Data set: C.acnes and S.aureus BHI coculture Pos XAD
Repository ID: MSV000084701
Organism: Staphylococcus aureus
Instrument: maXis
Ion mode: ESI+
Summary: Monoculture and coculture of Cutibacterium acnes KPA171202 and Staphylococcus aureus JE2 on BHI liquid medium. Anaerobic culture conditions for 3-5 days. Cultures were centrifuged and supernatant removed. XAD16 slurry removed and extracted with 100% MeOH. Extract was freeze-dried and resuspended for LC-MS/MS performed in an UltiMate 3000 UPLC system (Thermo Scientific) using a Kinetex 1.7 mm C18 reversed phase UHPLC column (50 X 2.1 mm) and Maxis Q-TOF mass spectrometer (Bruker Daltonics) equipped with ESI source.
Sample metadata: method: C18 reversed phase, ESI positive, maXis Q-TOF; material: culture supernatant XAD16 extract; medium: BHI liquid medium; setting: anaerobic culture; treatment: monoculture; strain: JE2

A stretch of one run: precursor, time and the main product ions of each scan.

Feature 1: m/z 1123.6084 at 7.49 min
strong (>30%): 295.1629 344.1797 392.2165 472.2381 511.2932 539.2884 540.2925 583.3257 652.3704 653.3765 780.4304
medium (5-30%): 227.0993 296.1623 314.1860 345.1848 393.2272 454.2305 455.2580 473.2375 512.2922 584.3256 781.4393

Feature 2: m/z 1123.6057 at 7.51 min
strong (>30%): 295.1640 344.1813 392.2147 472.2411 511.2898 539.2838 540.2893 583.3204 584.3293 652.3717 653.3728
medium (5-30%): 227.1024 296.1642 345.1834 393.2188 454.2264 455.2213 455.2635 585.3307 669.4004 780.4307 781.4266

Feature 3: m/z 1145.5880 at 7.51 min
strong (>30%): 1145.5867
medium (5-30%): 226.1131 227.1059 274.0687 295.1645 309.0352 327.1609 344.1806 392.2185 393.2267 455.2278 473.2956 539.2876 541.2791 652.3672 653.3789 654.3808
weak (<5%): 440.2588 638.3622 687.2601 914.3724 1031.4756

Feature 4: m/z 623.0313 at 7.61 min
strong (>30%): 477.9890 540.0060 558.0139 623.0319
medium (5-30%): 287.9492 289.9442 291.9381 311.9452 329.9583 331.9555 333.9441 351.9566 353.9565 373.9634 393.9701 413.9742 415.9707 455.9882 457.9794 475.9934 541.0082
weak (<5%): 269.9338

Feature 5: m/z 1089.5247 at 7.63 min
strong (>30%): 261.1218 376.1865 377.1920 454.1947 601.2631 714.3486
medium (5-30%): 229.1542 233.1307 244.1307 344.1690 455.1975 489.2693 573.2745 574.2679 583.3285 601.1917 602.2719 603.2688 615.3356 714.2509 715.3456 1086.4662

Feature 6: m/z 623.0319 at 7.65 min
strong (>30%): 477.9868 540.0057 558.0154 623.0312
medium (5-30%): 125.9917 289.9425 311.9440 331.9551 351.9596 352.9427 353.9546 393.9713 413.9760 414.9693 415.9730 455.9869 457.9839 475.9900 478.9869 541.0085
weak (<5%): 290.9267 395.9656

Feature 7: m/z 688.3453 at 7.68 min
strong (>30%): 183.1499 211.1444 335.1481 363.1410
medium (5-30%): 169.1326 171.0739 184.1518 212.1472 229.1535 244.1313 245.1230 250.0609 268.0699 284.1230 288.1150 300.1162 326.2061 336.1487 364.1472 432.1979 579.2868 685.3464

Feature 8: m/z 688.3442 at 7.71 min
strong (>30%): 211.1422 335.1484 363.1432
medium (5-30%): 116.0705 183.1481 185.1596 212.1035 212.1408 219.1131 229.1521 230.1100 234.1310 244.1326 268.0709 274.1035 285.0791 304.1130 326.2095 327.2108 336.1524 460.1953 490.2348

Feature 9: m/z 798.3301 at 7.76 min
strong (>30%): 798.3301
medium (5-30%): 203.0996 229.1554 388.1501 459.1849 528.2055 556.2113 574.2081
weak (<5%): 136.0722 187.1029 204.1000 230.1160 245.1135 349.2002 362.1260 410.1975 411.1836 412.1906 460.1859 575.2191 711.2899 780.3340

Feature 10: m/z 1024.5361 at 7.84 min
strong (>30%): 245.1121 295.1622 373.1692 392.2162 511.2834 539.2846 540.2888 583.3203 652.3649
medium (5-30%): 296.1646 342.1809 344.1823 355.1578 357.1570 374.1649 455.2565 512.2917 584.3180 624.3742 653.3690 780.4358 827.4255

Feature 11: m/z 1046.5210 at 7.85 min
strong (>30%): 1046.5232
medium (5-30%): 136.0765 169.1319 245.1127 326.2047 393.2308 428.2092 495.2088 530.2555 539.2909 584.3377 601.2852 849.4421
weak (<5%): 392.2132 492.2254 511.2906 528.2385 528.2970 531.2529 541.2854 611.2390 720.3160

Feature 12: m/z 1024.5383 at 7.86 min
strong (>30%): 245.1150 295.1661 392.2164 539.2850 540.2868 583.3232 652.3698
medium (5-30%): 296.1673 314.1859 342.1851 355.1587 356.1470 373.1714 393.2213 455.2694 472.2901 511.2861 584.3282 624.3661 653.3835 780.4448 781.4377

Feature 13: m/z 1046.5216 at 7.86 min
strong (>30%): 1046.5167
medium (5-30%): 245.1134 344.1895 530.2532 638.3422 652.3599
weak (<5%): 140.0643 148.0632 169.1317 177.0834 229.1565 230.1174 242.1540 314.1832 378.1524 392.2144 489.2668 631.2359 647.2441 658.2568 836.3762 1044.4712

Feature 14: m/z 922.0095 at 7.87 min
strong (>30%): 922.0097
medium (5-30%): 245.1086
weak (<5%): 169.0967 178.1212 229.1564 296.0766 302.1741 307.0613 326.0708 344.1799 384.2300 537.2678 554.2069 571.2794 583.3336 596.2173 653.9495 682.2458 711.2283 876.3411

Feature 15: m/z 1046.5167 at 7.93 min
strong (>30%): 1046.5192
medium (5-30%): 295.1600 539.2823
weak (<5%): 213.1186 244.1262 245.1161 283.1268 344.1721 345.1748 355.1575 357.1737 389.2014 392.2200 435.1491 511.2959 512.2957 530.2396 540.2817 583.3243 620.3348 653.3768 849.4061

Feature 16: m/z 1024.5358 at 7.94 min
strong (>30%): 245.1128 295.1644 392.2167 511.2886 539.2838 583.3229 652.3703
medium (5-30%): 296.1693 314.1867 342.1816 355.1612 373.1691 393.2198 455.2657 472.2849 486.2642 512.2947 540.2885 584.3231 653.3670 780.4270 781.4339

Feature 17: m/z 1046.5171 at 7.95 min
strong (>30%): 1046.5219
medium (5-30%): 245.1117
weak (<5%): 116.0704 199.1129 288.1071 292.0809 326.1786 344.1762 355.1675 392.2194 393.2210 455.2663 512.2950 530.2302 539.2847 540.3064 584.3362 626.3840 652.3671 654.3749 655.3837 780.4342

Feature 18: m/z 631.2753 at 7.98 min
strong (>30%): 184.0753 229.0954
medium (5-30%): 183.0901 188.0738 230.0976 240.0953 241.0817 258.1082 276.1201 485.2064
weak (<5%): 146.0602 154.0831 155.0781 183.1468 229.1518 230.0746 244.1303 255.1522 259.1030 280.1247 283.1505 356.1606

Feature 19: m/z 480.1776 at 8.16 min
strong (>30%): 367.0921 368.0958 480.1774
medium (5-30%): 107.0691 169.0860 177.1294 189.0287 209.1155 251.1344 270.0417 285.2383 334.1424 340.1470 358.1758 369.0965 432.2190 434.1914 477.2766
weak (<5%): 219.1188

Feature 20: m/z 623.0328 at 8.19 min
strong (>30%): 477.9894 540.0059 558.0167 623.0302
medium (5-30%): 290.9279 331.9525 351.9567 353.9609 371.9659 393.9691 413.9773 415.9706 455.9843 457.9835 475.9930 478.9885 541.0063 559.0161
weak (<5%): 289.9431 333.9501 395.9625 416.9510

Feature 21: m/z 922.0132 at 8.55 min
strong (>30%): 922.0117
medium (5-30%): 229.1551 245.1149 472.3047 473.3111
weak (<5%): 111.0399 142.9506 211.1492 318.1781 343.2282 356.0768 423.1890 548.2309 587.5465 677.9732 717.2071 719.2880 789.9675

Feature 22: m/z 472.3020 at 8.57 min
strong (>30%): 472.3054
medium (5-30%): 137.1355 162.0947 170.0547 179.0598 184.0414 187.0412 194.0507 197.1280 199.1107 217.1369 223.0988 233.0751 253.1098 293.1760 307.1107 318.2821 454.2887

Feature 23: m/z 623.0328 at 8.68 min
strong (>30%): 477.9903 540.0049 558.0160 623.0305
medium (5-30%): 289.9428 331.9527 351.9590 353.9567 373.9647 393.9690 395.9684 413.9749 415.9722 455.9877 457.9844 475.9941 478.9912 541.0079
weak (<5%): 287.9445 329.9607 391.9770 416.9577

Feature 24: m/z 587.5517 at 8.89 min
strong (>30%): 587.5488
medium (5-30%): 100.0543 183.1459 184.0764 186.0787 195.0770 201.1268 214.1577 248.0641 263.1487 272.1613 335.1519 347.9837 408.1902 414.9970

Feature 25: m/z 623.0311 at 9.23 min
strong (>30%): 477.9885 540.0045 623.0315
medium (5-30%): 289.9412 331.9533 333.9483 353.9523 393.9712 413.9705 415.9731 455.9841 475.9960 541.0101 558.0164
weak (<5%): 291.9397 351.9620 373.9625 395.9680 457.9800 478.9891 494.0049 559.0240

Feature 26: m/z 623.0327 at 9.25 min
strong (>30%): 477.9906 540.0062 623.0331
medium (5-30%): 245.9341 289.9425 331.9546 351.9590 393.9720 413.9780 415.9749 455.9864 457.9825 475.9914 541.0085 558.0179 559.0148
weak (<5%): 125.9916 290.9261 336.9508 353.9553 391.9781 395.9672

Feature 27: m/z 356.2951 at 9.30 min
strong (>30%): 96.9952 119.0526 133.0672 149.0648 151.0797 356.2917
medium (5-30%): 96.0487 97.1018 115.0831 124.0729 135.0736 142.0901 150.1337 165.0263 173.0147 179.9585 200.0938 207.0938 223.0814 245.9858 249.0416 333.2812

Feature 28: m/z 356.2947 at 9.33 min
strong (>30%): 96.9952 119.0522 133.0675 137.0602
medium (5-30%): 97.9930 111.1204 121.0500 142.0912 147.0819 165.0910 170.1197 197.1022 222.0761 227.1008 227.1852 239.0947 244.1292 253.2492 265.1546 295.2442 312.1736 333.2773

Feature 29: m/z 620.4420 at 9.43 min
strong (>30%): 477.9885 540.0054 620.4420
medium (5-30%): 287.9498 331.9537 351.9602 393.9686 413.9747 415.9702 455.9870 475.9922 541.0063 558.0161
weak (<5%): 269.9369 289.9417 291.9409 309.9489 333.9494 349.9674 353.9555 354.9391 478.9811

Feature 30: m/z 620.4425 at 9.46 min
strong (>30%): 540.0039 620.4431
medium (5-30%): 331.9545 393.9708 413.9740 415.9749 455.9873 475.9931 477.9886 541.0057 558.0161
weak (<5%): 204.9745 274.9294 287.9448 289.9442 311.9454 333.9461 351.9592 353.9530 395.9634 478.9865 496.0077

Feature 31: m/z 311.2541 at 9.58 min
strong (>30%): 311.2567
medium (5-30%): 111.1165 147.0012 152.1069 153.1317 249.1551 268.1521 268.2980 280.0790 309.1920
weak (<5%): 199.1057 205.1795 254.1397 309.1706

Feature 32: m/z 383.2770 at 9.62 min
strong (>30%): 291.1690 336.2298 381.2823 383.2718
medium (5-30%): 112.0754 112.1133 120.0796 140.0754 147.0743 149.0583 192.1088 225.1613 234.1125 243.0906 263.1002 263.1355 292.1696 293.1737 318.2281 337.1746 337.2272 344.1614

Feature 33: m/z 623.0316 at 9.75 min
strong (>30%): 477.9862 540.0059 558.0153 623.0310
medium (5-30%): 287.9491 331.9511 351.9624 393.9694 395.9635 413.9732 415.9709 455.9820 475.9937 541.0104
weak (<5%): 269.9376 290.9275 291.9373 333.9509 352.9392 373.9544 457.9873 478.9933

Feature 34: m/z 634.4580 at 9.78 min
strong (>30%): 634.4581
weak (<5%): 111.0779 126.9670 140.9653 149.0226 158.0138 166.0885 183.1464 189.0866 200.0893 208.0994 225.0305 231.0726 253.1596 280.1121 569.2446 590.3287 632.2457

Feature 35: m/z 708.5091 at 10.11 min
strong (>30%): 495.2648 551.3232 552.3331 607.3941 663.4578 664.4525
medium (5-30%): 226.0376 244.1252 308.1327 366.2101 439.1955 496.2666 553.3322 577.1989 607.2659 608.3946 665.4559 706.3574
weak (<5%): 429.2319 623.0507 637.2592 705.2588

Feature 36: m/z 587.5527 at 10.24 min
strong (>30%): 587.5502
medium (5-30%): 217.1523 229.1429 528.2779
weak (<5%): 132.0796 151.0424 176.0639 186.0303 251.0854 283.2829 288.1402 296.0510 315.1862

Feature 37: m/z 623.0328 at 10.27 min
strong (>30%): 477.9865 540.0044 623.0331
medium (5-30%): 287.9454 289.9435 290.9243 331.9512 351.9591 393.9684 395.9634 413.9760 415.9715 416.9587 455.9852 457.9757 475.9968 541.0084 558.0157 559.0126
weak (<5%): 349.9669 373.9641 391.9727

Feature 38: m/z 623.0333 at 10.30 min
strong (>30%): 477.9884 540.0057 558.0135 623.0318
medium (5-30%): 289.9442 331.9470 353.9528 373.9677 393.9668 413.9738 415.9736 455.9828 457.9817 475.9926 541.0123
weak (<5%): 125.9914 247.9323 329.9587 333.9479 395.9595 478.9686 494.0031

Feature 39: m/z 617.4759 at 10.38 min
strong (>30%): 559.5147 560.5202
medium (5-30%): 540.0037 561.5279
weak (<5%): 107.0257 136.0812 170.0585 273.0909 458.3662 560.4668 615.5797

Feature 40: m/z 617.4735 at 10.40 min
strong (>30%): 559.5186
medium (5-30%): 540.0015 560.5208 561.5214
weak (<5%): 98.0601 243.0832 393.9700 413.9768 615.5737

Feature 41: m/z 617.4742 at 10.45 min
strong (>30%): 559.5159
medium (5-30%): 560.5168
weak (<5%): 214.9808 540.0004 558.0311 561.5267 615.5842

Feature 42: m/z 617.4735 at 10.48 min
strong (>30%): 559.5146 560.5179
medium (5-30%): 561.5238
weak (<5%): 282.2756 477.9868 540.0020 615.5742

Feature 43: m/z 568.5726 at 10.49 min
strong (>30%): 282.2780
medium (5-30%): 281.2938 283.2801 284.2891 299.3046 300.3065 310.3047 311.2922 311.3184 312.3213 313.3100 568.5706
weak (<5%): 278.1208 285.2962 309.3232 315.1912 327.3369 328.2237 553.0225

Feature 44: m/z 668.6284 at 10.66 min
strong (>30%): 282.2767 299.3030
medium (5-30%): 177.1070 281.2929 283.2794 300.3059 537.5359 538.5469 559.5273
weak (<5%): 131.1144 136.0971 151.1104 182.0875 211.1447 215.0673 235.0420 389.1133 471.0017 499.2552 611.4643

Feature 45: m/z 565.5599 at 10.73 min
strong (>30%): 282.2805
medium (5-30%): 229.1537 267.2720 281.2977 283.2822 299.3012 300.3053 308.2951 309.3208 310.3072 311.2993 327.3347 562.5349 563.5280
weak (<5%): 230.1373 231.1545 293.0905 309.2924 328.3368 371.1583 561.5328

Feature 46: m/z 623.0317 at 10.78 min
strong (>30%): 477.9849 540.0033 558.0148 623.0296
medium (5-30%): 282.2778 289.9391 290.9306 299.3122 331.9546 349.9647 351.9548 393.9758 411.9758 413.9773 415.9640 455.9846 475.9923 541.0061 559.0200 559.5169 560.5214 561.5255

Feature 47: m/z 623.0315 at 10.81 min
strong (>30%): 477.9883 540.0064 558.0192 623.0320
medium (5-30%): 204.9782 269.9355 282.2763 287.9479 289.9421 331.9473 333.9525 351.9609 393.9692 413.9800 415.9666 455.9874 475.9963 478.9903 541.0097 559.5172 560.5145 561.5275

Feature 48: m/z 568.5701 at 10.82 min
strong (>30%): 282.2793
medium (5-30%): 176.0701 281.2920 283.2571 283.2835 284.2890 299.2998 300.3099 309.3266 310.3061 311.2893 527.1850 537.5230 538.5425 568.5754
weak (<5%): 263.0948 301.2966 327.3423 397.2357 534.2249 544.2636 566.4396

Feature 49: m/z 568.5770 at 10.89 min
strong (>30%): 282.2776
medium (5-30%): 176.0632 275.2830 281.2941 282.2430 283.2758 285.2785 299.3048 300.3073 310.3092 311.3135 312.3184 455.1264 537.5297
weak (<5%): 123.1222 203.1250 284.2908 301.3091 309.3193 408.0920 413.1000 438.1653

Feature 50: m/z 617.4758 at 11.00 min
strong (>30%): 559.5131 560.5179
medium (5-30%): 561.5204 615.5779
weak (<5%): 309.9532 559.4257

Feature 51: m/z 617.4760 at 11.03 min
strong (>30%): 559.5154 560.5195
medium (5-30%): 615.5800
weak (<5%): 192.0290 300.0738 477.9992 539.9978 561.5195

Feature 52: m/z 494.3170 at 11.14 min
strong (>30%): 253.0405 309.1045 365.1656
medium (5-30%): 254.0462 271.0455 310.1083 327.1115 366.1733 421.2232
weak (<5%): 235.0744 253.3117 271.0124 307.1050 311.1096 383.1883 384.1847 432.1816 451.2589 491.3347

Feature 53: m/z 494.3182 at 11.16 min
strong (>30%): 253.0412 309.1029 365.1660
medium (5-30%): 147.1177 254.0458 271.0538 310.1034 327.1113 366.1691 383.1698 421.2202
weak (<5%): 105.0703 121.0590 161.1317 164.9996 167.0297 179.1109 289.1306 328.1129 367.1824 437.1963 438.1860

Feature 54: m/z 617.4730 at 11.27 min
strong (>30%): 559.5181 560.5161 615.5813
medium (5-30%): 561.5257
weak (<5%): 133.0962 410.0800 489.2433 540.0113 558.0145 559.3591 559.4540 560.0495 614.1969

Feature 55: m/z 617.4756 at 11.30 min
strong (>30%): 559.5178 560.5159 615.5790
medium (5-30%): 561.5230
weak (<5%): 165.0034 173.1252 243.0527 277.0833 455.9808 477.0561 559.4225

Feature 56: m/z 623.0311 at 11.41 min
strong (>30%): 455.9901 477.9971 540.0041 623.0240
medium (5-30%): 229.1421 282.2766 289.9358 331.9506 343.1554 351.9560 387.1854 393.9709 413.9732 415.9789 435.9748 475.9901 476.9866 541.0079 558.0137 559.5334 560.5021 561.5265

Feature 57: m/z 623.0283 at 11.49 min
strong (>30%): 477.9915 540.0064 558.0189 623.0299
medium (5-30%): 170.9702 246.9200 266.9233 282.2749 310.3075 351.9550 352.9456 393.9687 413.9720 414.9695 415.9823 455.9806 457.9787 475.9942 493.9946 541.0034 559.5351 560.5265

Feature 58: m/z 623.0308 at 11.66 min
strong (>30%): 393.9691 540.0015 623.0341
medium (5-30%): 123.9980 182.9666 248.9767 249.9850 274.9311 289.9490 291.9413 331.9500 353.9669 395.9749 413.9773 415.9691 455.9887 457.9958 475.9826 477.9910 541.0106 558.0140 559.5308

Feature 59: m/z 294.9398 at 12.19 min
strong (>30%): 249.1599
medium (5-30%): 107.0854 125.0700 136.0121 137.0685 140.9579 158.9631 163.1015 193.1305 221.1620 222.1701 229.0518 237.1200 239.1406 247.1459 248.1485 250.1627 293.0470 293.2062

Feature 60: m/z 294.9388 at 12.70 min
strong (>30%): 249.1590
medium (5-30%): 125.0726 131.0048 137.0705 158.9349 158.9636 164.9979 174.1221 179.0684 193.1290 221.1602 235.0967 247.9680 248.1437 250.1586 251.0319 292.1968 293.1633 293.2036

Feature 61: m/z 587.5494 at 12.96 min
strong (>30%): 587.5492
medium (5-30%): 158.9613 175.0367 585.5218
weak (<5%): 132.9863 230.0020 327.1375 452.2066 528.2527 547.0060 584.2191

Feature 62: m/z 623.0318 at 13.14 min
strong (>30%): 477.9889 540.0075 558.0170 623.0322
medium (5-30%): 289.9433 331.9527 351.9600 393.9688 395.9657 413.9736 415.9737 455.9864 457.9861 475.9929 541.0069
weak (<5%): 269.9333 333.9558 353.9539 373.9644 416.9575 478.9810

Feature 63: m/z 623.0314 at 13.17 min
strong (>30%): 477.9898 540.0056 623.0307
medium (5-30%): 331.9541 351.9597 393.9680 413.9756 415.9728 455.9883 457.9830 475.9919 541.0068 558.0173
weak (<5%): 125.9920 274.9304 289.9400 290.9247 333.9508 373.9629 395.9687 559.0217
